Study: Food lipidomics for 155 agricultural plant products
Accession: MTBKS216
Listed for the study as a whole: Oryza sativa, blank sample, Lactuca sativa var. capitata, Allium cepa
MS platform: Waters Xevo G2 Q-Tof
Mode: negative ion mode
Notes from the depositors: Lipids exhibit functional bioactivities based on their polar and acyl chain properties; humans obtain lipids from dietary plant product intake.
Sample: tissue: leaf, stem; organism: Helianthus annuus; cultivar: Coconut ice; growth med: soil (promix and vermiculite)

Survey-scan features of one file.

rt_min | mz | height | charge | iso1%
3.13 | 545.3502 | 4.1e2 | - | -
3.13 | 101.9311 | 2.4e2 | - | -
3.13 | 827.4806 | 2.1e2 | - | -
3.14 | 805.5208 | 4.1e2 | - | -
3.14 | 946.5827 | 2.8e2 | - | -
3.14 | 691.4432 | 2.6e2 | - | -
3.14 | 825.4772 | 4.7e2 | - | -
3.14 | 852.5215 | 3.5e2 | - | -
3.14 | 669.4401 | 3.2e2 | - | -
3.15 | 322.7136 | 2.1e2 | - | -
3.15 | 806.5245 | 1.9e2 | - | -
3.16 | 816.5350 | 1.8e2 | - | -
3.17 | 822.5274 | 3.7e2 | - | -
3.17 | 219.8477 | 2.5e2 | - | -
3.19 | 669.4633 | 2.6e2 | - | -
3.19 | 938.4302 | 5.2e2 | - | -
3.19 | 905.4694 | 2.9e2 | - | -
3.21 | 137.0080 | 2.2e2 | - | -
3.22 | 226.8930 | 4.2e2 | - | -
3.22 | 673.4730 | 2.7e2 | - | -
3.22 | 449.3184 | 1.8e2 | - | -
3.24 | 860.5489 | 5.6e2 | - | -
3.24 | 799.4673 | 5.3e2 | - | -
3.24 | 463.3460 | 3.4e2 | - | -
3.24 | 144.8784 | 3.3e2 | - | -
3.24 | 939.4198 | 2.4e2 | - | -
3.25 | 195.8112 | 1.8e2 | - | -
3.25 | 953.5512 | 5.3e2 | 1 | 33
3.25 | 187.9442 | 2.3e2 | - | -
3.26 | 789.4663 | 1.7e2 | - | -
3.27 | 599.3930 | 5.7e2 | - | -
3.29 | 612.3974 | 2.8e2 | - | -
3.30 | 693.4577 | 4.9e2 | - | -
3.31 | 696.4690 | 3.6e2 | - | -
3.31 | 698.4851 | 2.3e2 | - | -
3.31 | 219.8431 | 1.6e2 | - | -
3.32 | 759.4872 | 4.6e2 | - | -
3.32 | 636.4152 | 2.7e2 | - | -
3.32 | 195.8082 | 2.0e2 | - | -
3.32 | 715.4600 | 4.5e2 | - | -
3.32 | 159.8894 | 3.7e2 | - | -
3.32 | 144.8803 | 3.1e2 | - | -
3.32 | 106.0415 | 2.2e2 | - | -
3.32 | 746.4989 | 2.2e2 | - | -
3.32 | 634.4413 | 1.9e2 | - | -
3.33 | 697.4737 | 3.6e2 | - | -
3.33 | 521.3880 | 2.3e2 | - | -
3.33 | 284.2686 | 2.2e2 | - | -
3.33 | 673.4748 | 2.2e2 | - | -
3.33 | 101.9319 | 1.7e2 | - | -
3.33 | 320.7218 | 1.6e2 | - | -
3.33 | 715.4510 | 6.8e2 | - | -
3.33 | 693.4464 | 5.3e2 | - | -
3.33 | 144.8753 | 1.8e2 | - | -
3.34 | 109.0411 | 6.9e2 | - | -
3.34 | 829.4970 | 5.3e2 | - | -
3.34 | 633.4349 | 3.9e2 | - | -
3.34 | 1143.6365 | 3.4e2 | 1 | 78
3.34 | 148.0532 | 1.7e2 | - | -
3.34 | 199.8024 | 2.3e2 | - | -
3.34 | 716.4452 | 1.7e2 | - | -
3.35 | 180.8387 | 6.2e2 | - | -
3.35 | 825.5625 | 2.4e2 | - | -
3.35 | 838.5170 | 2.1e2 | - | -
3.35 | 824.5421 | 6.2e2 | - | -
3.35 | 957.5315 | 2.3e2 | - | -
3.36 | 907.5022 | 2.6e2 | - | -
3.39 | 771.5250 | 3.0e2 | - | -
3.39 | 638.4262 | 2.3e2 | - | -
3.39 | 955.4220 | 1.5e2 | - | -
3.40 | 614.4191 | 6.0e2 | - | -
3.41 | 421.3276 | 4.2e2 | - | -
3.41 | 635.4497 | 3.5e2 | - | -
3.41 | 1187.8319 | 1.9e2 | - | -
3.41 | 324.7094 | 1.8e2 | - | -
3.41 | 137.0360 | 1.6e2 | - | -
3.43 | 142.8838 | 2.7e2 | - | -
3.44 | 981.5587 | 2.6e2 | - | -
3.45 | 693.4543 | 4.4e2 | - | -
3.45 | 818.5230 | 3.6e2 | - | -
3.45 | 322.7143 | 2.6e2 | - | -
3.45 | 691.4307 | 2.6e2 | - | -
3.45 | 827.4942 | 2.2e2 | - | -
3.45 | 834.5305 | 2.2e2 | - | -
3.45 | 888.5948 | 1.5e2 | - | -
3.45 | 694.4395 | 1.7e2 | - | -
3.45 | 109.0416 | 4.4e2 | - | -
3.49 | 820.5093 | 5.0e2 | - | -
3.49 | 134.0356 | 2.0e2 | - | -
3.52 | 106.0393 | 1.6e2 | - | -
3.55 | 719.4639 | 4.1e2 | - | -
3.58 | 885.3503 | 4.0e2 | - | -
3.60 | 791.4980 | 5.4e2 | - | -
3.62 | 1512.0114 | 2.5e2 | - | -
3.64 | 696.4592 | 2.9e2 | - | -
3.64 | 838.4101 | 2.5e2 | - | -
3.67 | 830.5132 | 5.7e2 | - | -
3.73 | 100.9350 | 6.4e2 | - | -
3.75 | 159.9743 | 2.0e2 | - | -
3.77 | 821.6747 | 5.8e2 | - | -
3.77 | 860.5310 | 3.5e2 | - | -
3.77 | 369.3366 | 3.3e2 | - | -
3.84 | 765.5222 | 6.2e2 | - | -
3.84 | 786.5193 | 2.8e2 | - | -
3.84 | 1485.9901 | 1.7e2 | - | -
3.87 | 176.8431 | 6.0e2 | - | -
3.87 | 697.4763 | 4.7e2 | - | -
3.90 | 180.8405 | 3.8e2 | - | -
3.90 | 877.5464 | 2.6e2 | - | -
3.90 | 137.0107 | 2.0e2 | - | -
3.93 | 771.5066 | 6.9e2 | - | -
3.93 | 142.8834 | 3.2e2 | - | -
3.93 | 741.4743 | 2.9e2 | - | -
3.95 | 180.8366 | 3.0e2 | - | -
3.95 | 1470.0201 | 2.8e2 | - | -
3.95 | 1434.9730 | 2.7e2 | - | -
3.97 | 1495.0675 | 6.5e2 | - | -
3.97 | 1498.0356 | 6.5e2 | - | -
3.97 | 1582.1153 | 5.7e2 | - | -
3.97 | 1469.0557 | 5.5e2 | - | -
3.97 | 100.9360 | 3.3e2 | - | -
3.97 | 759.5142 | 2.9e2 | - | -
4.01 | 1494.0436 | 6.8e2 | - | -
4.04 | 1521.0443 | 2.7e2 | - | -
4.07 | 405.3405 | 3.5e2 | - | -
4.07 | 439.3465 | 1.6e2 | - | -
4.10 | 788.5443 | 3.0e2 | - | -
4.10 | 109.0409 | 6.0e2 | - | -
4.10 | 864.5676 | 3.2e2 | - | -
4.11 | 764.5132 | 7.0e2 | - | -
4.11 | 671.4648 | 4.5e2 | - | -
4.11 | 100.9328 | 4.5e2 | - | -
4.11 | 841.5817 | 4.4e2 | - | -
4.11 | 871.5566 | 3.9e2 | - | -
4.11 | 794.5163 | 2.3e2 | - | -
4.12 | 765.5272 | 4.4e2 | - | -
4.13 | 837.5576 | 3.0e2 | - | -
4.13 | 142.8797 | 1.8e2 | - | -
4.15 | 918.6416 | 4.6e2 | - | -
4.15 | 817.5815 | 3.5e2 | - | -
4.15 | 1469.0307 | 2.8e2 | - | -
4.20 | 158.9746 | 3.0e2 | - | -
4.20 | 137.0056 | 2.9e2 | - | -
4.22 | 815.5262 | 3.5e2 | - | -
4.24 | 942.6161 | 3.0e2 | - | -
4.24 | 863.5514 | 1.5e2 | - | -
4.25 | 1498.0867 | 5.1e2 | 1 | 66
4.26 | 109.0403 | 5.9e2 | - | -
4.26 | 802.7204 | 2.5e2 | - | -
4.26 | 1090.6482 | 2.2e2 | - | -
4.26 | 977.5840 | 1.5e2 | - | -
4.28 | 768.5677 | 3.4e2 | - | -
4.29 | 671.4637 | 3.4e2 | - | -
4.29 | 411.3845 | 3.4e2 | - | -
4.30 | 841.5625 | 6.1e2 | - | -
4.30 | 100.9335 | 5.7e2 | - | -
4.30 | 983.5045 | 3.9e2 | 1 | 89
4.30 | 769.5534 | 3.9e2 | - | -
4.30 | 106.0360 | 2.5e2 | - | -
4.30 | 1577.0971 | 2.0e2 | - | -
4.31 | 849.5695 | 6.2e2 | 1 | 80
4.31 | 840.5726 | 4.3e2 | - | -
4.31 | 870.5486 | 3.7e2 | - | -
4.32 | 967.5119 | 6.6e2 | - | -
4.32 | 818.5553 | 6.2e2 | - | -
4.32 | 695.4739 | 6.0e2 | - | -
4.32 | 866.5687 | 5.7e2 | - | -
4.32 | 845.5730 | 5.3e2 | - | -
4.32 | 794.5352 | 3.9e2 | - | -
4.32 | 1586.1359 | 3.1e2 | - | -
4.32 | 844.5757 | 2.2e2 | - | -
4.32 | 696.4660 | 2.0e2 | - | -
4.32 | 182.8353 | 1.6e2 | - | -
4.33 | 768.5474 | 4.5e2 | - | -
4.33 | 825.5457 | 2.6e2 | - | -
4.33 | 832.5541 | 2.3e2 | - | -
4.33 | 942.5537 | 1.9e2 | - | -
4.33 | 1584.1418 | 1.7e2 | - | -
4.34 | 1525.0844 | 3.6e2 | - | -
4.34 | 949.5792 | 2.4e2 | - | -
4.35 | 793.5303 | 5.6e2 | - | -
4.35 | 932.6588 | 4.2e2 | 1 | 41
4.36 | 867.5530 | 2.9e2 | - | -
4.36 | 383.3571 | 1.9e2 | - | -
4.37 | 832.6120 | 5.0e2 | - | -
4.37 | 880.5373 | 4.0e2 | - | -
4.37 | 843.5604 | 2.3e2 | - | -
4.37 | 123.0568 | 2.1e2 | - | -
4.37 | 139.0062 | 1.9e2 | - | -
4.40 | 693.4554 | 5.2e2 | - | -
4.40 | 842.5923 | 4.8e2 | - | -
4.40 | 158.9713 | 4.7e2 | - | -
4.40 | 786.6144 | 3.7e2 | - | -
4.40 | 838.5581 | 2.8e2 | - | -
4.42 | 817.5607 | 4.8e2 | - | -
4.42 | 931.4866 | 6.8e2 | - | -
4.42 | 971.5039 | 5.3e2 | - | -
4.44 | 1020.5281 | 4.3e2 | - | -
4.44 | 1110.4549 | 2.7e2 | - | -
4.45 | 952.9877 | 4.4e2 | - | -
4.45 | 1005.5535 | 2.9e2 | - | -
4.45 | 1052.4296 | 2.7e2 | - | -
4.45 | 144.8837 | 2.6e2 | - | -
4.45 | 672.4765 | 2.2e2 | - | -
4.47 | 199.8058 | 3.6e2 | - | -
4.47 | 1096.3905 | 3.4e2 | 1 | 95
4.47 | 718.5471 | 1.8e2 | - | -
4.48 | 1069.4972 | 4.5e2 | - | -
4.48 | 1015.5392 | 2.5e2 | - | -
4.48 | 945.4819 | 2.4e2 | - | -
4.48 | 972.5171 | 1.7e2 | - | -
4.49 | 997.5165 | 4.7e2 | - | -
4.49 | 975.5514 | 4.0e2 | - | -
4.49 | 1041.5354 | 2.9e2 | - | -
4.49 | 932.5189 | 2.1e2 | - | -
4.49 | 1047.5110 | 2.0e2 | - | -
4.49 | 1035.5336 | 1.7e2 | - | -
4.51 | 993.5211 | 6.4e2 | - | -
4.51 | 1006.5382 | 5.5e2 | - | -
4.51 | 1017.5259 | 5.3e2 | - | -
4.51 | 1009.5160 | 5.3e2 | - | -
4.51 | 197.8095 | 4.6e2 | - | -
4.51 | 1057.5661 | 4.2e2 | - | -
4.51 | 195.8147 | 4.1e2 | - | -
4.51 | 1021.4978 | 2.7e2 | - | -
4.51 | 1023.4990 | 1.5e2 | - | -
4.51 | 1008.5029 | 1.5e2 | - | -
4.52 | 944.4876 | 4.5e2 | - | -
4.52 | 761.6015 | 4.3e2 | - | -
4.52 | 994.5118 | 2.1e2 | - | -
4.52 | 1038.5494 | 2.0e2 | - | -
4.52 | 320.7161 | 1.7e2 | - | -
4.54 | 740.5247 | 1.8e2 | - | -
4.54 | 695.4685 | 5.3e2 | - | -
4.54 | 411.3800 | 3.5e2 | - | -
4.54 | 775.5695 | 2.1e2 | - | -
4.54 | 485.2869 | 1.7e2 | - | -
4.55 | 819.5393 | 2.2e2 | - | -
4.55 | 137.0135 | 2.0e2 | - | -
4.56 | 693.4474 | 5.2e2 | 1 | 32
4.56 | 877.5469 | 2.0e2 | - | -
4.57 | 822.5614 | 6.3e2 | - | -
4.57 | 761.5847 | 5.6e2 | - | -
4.57 | 794.5440 | 2.5e2 | - | -
4.57 | 691.4289 | 2.4e2 | - | -
4.57 | 713.5020 | 2.9e2 | - | -
4.57 | 795.5545 | 2.4e2 | - | -
4.57 | 1524.1120 | 2.0e2 | - | -
4.57 | 854.6043 | 1.7e2 | - | -
4.57 | 843.5634 | 4.2e2 | - | -
4.57 | 672.4610 | 3.9e2 | - | -
4.57 | 872.5630 | 3.7e2 | - | -
4.57 | 821.5696 | 3.3e2 | - | -
4.57 | 878.5275 | 2.3e2 | 1 | 39
4.57 | 127.0516 | 1.6e2 | - | -
4.58 | 851.5794 | 3.7e2 | - | -
4.58 | 939.5332 | 3.5e2 | - | -
4.58 | 930.6622 | 2.5e2 | - | -
4.58 | 792.5349 | 2.4e2 | - | -
4.58 | 944.5421 | 1.9e2 | - | -
4.58 | 740.5388 | 1.9e2 | - | -
4.58 | 142.8839 | 1.9e2 | - | -
4.58 | 829.5826 | 5.1e2 | - | -
4.59 | 669.4563 | 3.9e2 | - | -
4.59 | 1015.6592 | 3.1e2 | - | -
4.59 | 801.5386 | 2.5e2 | - | -
4.59 | 673.4678 | 1.8e2 | - | -
4.59 | 810.5340 | 1.7e2 | - | -
4.60 | 158.9760 | 6.4e2 | 1 | 21
4.60 | 745.5433 | 4.2e2 | - | -
4.60 | 818.5391 | 4.0e2 | - | -
4.60 | 968.5313 | 1.6e2 | - | -
4.60 | 836.6067 | 2.0e2 | - | -
4.60 | 888.5440 | 1.9e2 | - | -
4.62 | 846.6275 | 5.1e2 | - | -
4.62 | 505.4226 | 3.8e2 | - | -
4.62 | 584.5262 | 2.8e2 | - | -
4.62 | 685.4853 | 2.6e2 | - | -
4.62 | 843.6199 | 2.3e2 | - | -
4.62 | 411.3786 | 2.0e2 | - | -
4.64 | 844.6009 | 2.3e2 | - | -
4.64 | 670.4505 | 1.8e2 | - | -
4.64 | 506.4364 | 1.6e2 | - | -
4.65 | 770.5664 | 6.7e2 | - | -
4.65 | 824.5376 | 3.9e2 | - | -
4.65 | 425.4001 | 2.6e2 | - | -
4.65 | 847.5691 | 2.2e2 | - | -
4.65 | 898.6132 | 2.1e2 | - | -
4.65 | 716.5277 | 2.0e2 | - | -
4.66 | 820.5598 | 6.6e2 | - | -
4.66 | 882.5525 | 5.9e2 | - | -
4.67 | 898.5645 | 2.4e2 | - | -
4.67 | 829.5796 | 2.2e2 | - | -
4.68 | 696.4804 | 4.3e2 | - | -
4.68 | 976.5203 | 4.1e2 | - | -
4.68 | 934.5035 | 3.8e2 | - | -
4.68 | 571.4996 | 2.9e2 | - | -
4.68 | 829.5986 | 2.5e2 | - | -
4.68 | 818.5937 | 2.3e2 | - | -
4.69 | 847.5961 | 3.5e2 | - | -
4.69 | 899.5949 | 3.0e2 | - | -
4.69 | 670.4639 | 1.8e2 | - | -
4.71 | 1275.8957 | 5.9e2 | 1 | 49
4.71 | 1014.5284 | 2.3e2 | - | -
4.71 | 199.8055 | 1.5e2 | - | -
4.71 | 660.5304 | 3.5e2 | - | -
4.71 | 1017.5503 | 2.7e2 | - | -
4.72 | 1002.5210 | 6.2e2 | - | -
4.72 | 1001.5323 | 4.8e2 | - | -
4.72 | 873.5793 | 4.2e2 | - | -
4.72 | 875.5329 | 4.1e2 | - | -
4.72 | 874.5402 | 2.8e2 | - | -
4.72 | 982.5240 | 1.7e2 | - | -
4.74 | 180.8417 | 6.2e2 | - | -
4.74 | 960.6875 | 3.6e2 | - | -
4.74 | 197.8105 | 3.4e2 | - | -
4.74 | 673.4758 | 2.7e2 | - | -
4.74 | 842.5897 | 2.4e2 | - | -
4.74 | 1010.5476 | 1.9e2 | - | -
4.74 | 1025.5302 | 1.7e2 | - | -
4.76 | 872.5693 | 4.5e2 | - | -
4.76 | 124.0517 | 4.4e2 | - | -
4.76 | 1005.5043 | 4.4e2 | - | -
4.77 | 158.9731 | 5.5e2 | - | -
4.77 | 501.4023 | 3.0e2 | - | -
4.77 | 123.0575 | 1.8e2 | - | -
4.79 | 956.5195 | 4.4e2 | - | -
4.79 | 917.5947 | 4.0e2 | - | -
4.79 | 1010.5737 | 2.7e2 | - | -
4.79 | 485.2862 | 2.1e2 | - | -
4.79 | 696.4891 | 1.5e2 | - | -
4.80 | 1590.2544 | 6.5e2 | 1 | 68
4.80 | 1011.5651 | 5.8e2 | - | -
4.80 | 769.5657 | 4.4e2 | - | -
4.80 | 904.6580 | 4.2e2 | - | -
4.80 | 994.4863 | 3.9e2 | - | -
4.80 | 902.6499 | 2.8e2 | - | -
4.80 | 1584.2082 | 2.0e2 | - | -
4.81 | 928.6442 | 6.1e2 | - | -
4.81 | 914.5978 | 4.0e2 | - | -
4.83 | 100.9298 | 5.6e2 | - | -
4.83 | 805.5826 | 2.8e2 | - | -
4.84 | 180.8380 | 6.6e2 | - | -
4.85 | 929.6521 | 3.7e2 | - | -
4.85 | 822.5406 | 3.0e2 | - | -
4.85 | 148.0493 | 1.5e2 | - | -
4.86 | 886.6521 | 3.9e2 | - | -
4.86 | 844.5778 | 2.3e2 | - | -
4.86 | 322.7102 | 1.7e2 | - | -
4.87 | 136.0501 | 3.3e2 | - | -
4.87 | 101.9340 | 3.0e2 | - | -
4.87 | 670.4515 | 2.4e2 | - | -
4.87 | 159.9798 | 2.3e2 | - | -
4.87 | 694.4535 | 2.2e2 | - | -
4.87 | 672.4758 | 5.6e2 | - | -
4.87 | 882.5526 | 5.2e2 | - | -
4.87 | 857.6156 | 4.2e2 | - | -
4.87 | 918.5897 | 3.5e2 | - | -
4.87 | 863.6558 | 1.9e2 | - | -
4.88 | 847.5723 | 1.6e2 | - | -
4.88 | 693.4469 | 6.6e2 | - | -
4.88 | 994.5062 | 5.1e2 | - | -
4.88 | 759.6108 | 4.6e2 | - | -
4.88 | 144.8799 | 3.4e2 | - | -
4.88 | 123.0583 | 3.0e2 | - | -
4.88 | 778.6193 | 2.7e2 | - | -
4.88 | 898.5862 | 2.3e2 | - | -
4.88 | 137.0092 | 2.1e2 | - | -
4.89 | 715.5176 | 1.6e2 | - | -
4.89 | 774.5987 | 4.5e2 | - | -
4.89 | 197.8066 | 3.8e2 | - | -
4.89 | 1000.5213 | 3.6e2 | - | -
4.89 | 195.8103 | 3.4e2 | - | -
4.89 | 812.5533 | 2.0e2 | - | -
4.89 | 661.5011 | 1.6e2 | - | -
4.89 | 909.5584 | 1.5e2 | - | -
4.90 | 669.4440 | 5.8e2 | - | -
4.90 | 824.5476 | 3.6e2 | - | -
4.90 | 826.5469 | 3.0e2 | - | -
4.90 | 927.4914 | 1.5e2 | - | -
4.90 | 744.5520 | 3.9e2 | - | -
4.90 | 874.5720 | 3.1e2 | - | -
4.90 | 955.4995 | 1.9e2 | - | -
4.90 | 134.0368 | 1.9e2 | - | -
4.90 | 840.6557 | 1.5e2 | - | -
4.90 | 1038.5284 | 3.5e2 | - | -
4.90 | 1111.4840 | 2.7e2 | - | -
4.91 | 939.5283 | 2.8e2 | - | -
4.91 | 829.5758 | 2.3e2 | - | -
4.91 | 1051.4964 | 4.2e2 | - | -
4.91 | 927.6219 | 3.6e2 | - | -
4.91 | 989.4953 | 3.6e2 | - | -
4.92 | 856.5993 | 6.4e2 | - | -
4.92 | 820.5567 | 4.2e2 | - | -
4.92 | 950.5293 | 3.9e2 | - | -
4.92 | 975.5442 | 3.5e2 | - | -
4.92 | 974.5384 | 3.2e2 | - | -
4.92 | 698.4797 | 2.3e2 | - | -
4.92 | 973.5474 | 2.2e2 | - | -
4.92 | 886.6535 | 2.7e2 | 1 | 69
